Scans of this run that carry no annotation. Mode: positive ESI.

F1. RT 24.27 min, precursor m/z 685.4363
685.436 (100)

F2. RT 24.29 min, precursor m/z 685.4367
685.436 (100)

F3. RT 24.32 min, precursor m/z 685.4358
685.437 (100)

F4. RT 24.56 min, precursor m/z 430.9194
226.952 (100), 158.965 (86), 90.977 (65), 429.320 (37), 227.955 (5)

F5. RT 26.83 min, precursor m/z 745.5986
745.597 (100), 226.953 (6)

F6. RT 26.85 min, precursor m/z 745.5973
745.597 (100), 226.953 (5)

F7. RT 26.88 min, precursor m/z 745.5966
745.598 (100), 226.953 (5)

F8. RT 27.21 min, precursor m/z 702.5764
226.953 (100), 702.575 (35), 90.978 (25), 362.928 (21), 294.941 (10), 158.965 (7), 265.964 (6), 227.957 (4)

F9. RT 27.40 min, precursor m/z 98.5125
87.004 (100), 72.937 (44), 77.999 (41), 88.005 (26), 97.010 (23), 81.938 (21), 96.010 (18), 82.997 (16), 89.003 (12), 57.935 (11)

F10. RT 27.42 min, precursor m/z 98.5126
87.004 (100), 77.999 (42), 72.937 (41), 81.938 (20), 82.997 (19), 96.010 (17), 88.005 (17), 97.010 (12), 55.935 (9), 78.999 (7)

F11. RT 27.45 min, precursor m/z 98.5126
87.004 (100), 77.999 (52), 72.937 (30), 82.997 (24), 96.010 (18), 81.938 (14), 88.005 (11), 68.994 (8), 97.010 (7), 78.999 (6)

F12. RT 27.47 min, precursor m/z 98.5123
87.004 (100), 77.999 (51), 72.937 (25), 82.997 (25), 96.010 (17), 81.938 (11), 68.993 (8), 88.005 (8), 78.999 (5), 86.007 (5)

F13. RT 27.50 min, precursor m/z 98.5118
87.004 (100), 77.999 (53), 72.937 (29), 82.997 (21), 96.009 (18), 81.938 (12), 68.993 (8), 88.004 (6), 96.999 (4), 97.010 (4)

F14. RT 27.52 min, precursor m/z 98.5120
87.004 (100), 77.999 (56), 82.997 (27), 72.937 (25), 96.009 (18), 81.937 (15), 68.993 (8), 88.004 (7), 86.006 (6), 97.010 (5)

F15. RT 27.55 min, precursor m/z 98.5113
87.004 (100), 77.999 (55), 72.937 (26), 82.997 (25), 96.009 (16), 81.937 (13), 68.993 (7), 88.005 (5), 55.934 (5), 97.000 (5)

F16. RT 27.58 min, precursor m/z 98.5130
87.004 (100), 77.999 (57), 82.997 (27), 72.937 (26), 96.010 (18), 81.938 (15), 68.993 (7), 88.004 (7), 86.006 (6), 97.000 (4)

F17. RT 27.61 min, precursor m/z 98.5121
87.004 (100), 77.999 (44), 72.937 (40), 81.938 (21), 96.010 (18), 82.997 (16), 55.934 (8), 68.994 (6), 86.006 (5), 88.005 (4)

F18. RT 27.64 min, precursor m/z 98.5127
87.004 (100), 77.999 (44), 72.937 (27), 82.997 (21), 96.009 (17), 81.937 (15), 68.993 (6), 55.934 (5), 88.004 (4), 97.000 (4)

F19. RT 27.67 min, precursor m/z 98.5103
87.004 (100), 77.999 (44), 72.937 (39), 81.938 (21), 82.996 (18), 96.009 (18), 68.993 (9), 55.934 (7), 88.004 (4), 97.010 (4)

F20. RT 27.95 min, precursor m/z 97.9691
87.004 (100), 77.999 (40), 72.937 (30), 96.009 (24), 82.997 (21), 81.938 (15), 55.934 (8), 88.004 (7), 86.006 (5), 68.993 (5)

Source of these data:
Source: Pseudo-nitzschia multistriata
Acquired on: Bruker Daltonics maXis series
Study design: The marine diatom Pseudo-nitzschia multistriata was studied during sexual reproduction. Vegetative monocultures of two opposite mating types were compared with mixed cultures (cross) at three harvest times. Cell extracts were profiled by untargeted LC-MS/MS.
Material: cell pellet endo-metabolites
Medium: artificial sea water
Title: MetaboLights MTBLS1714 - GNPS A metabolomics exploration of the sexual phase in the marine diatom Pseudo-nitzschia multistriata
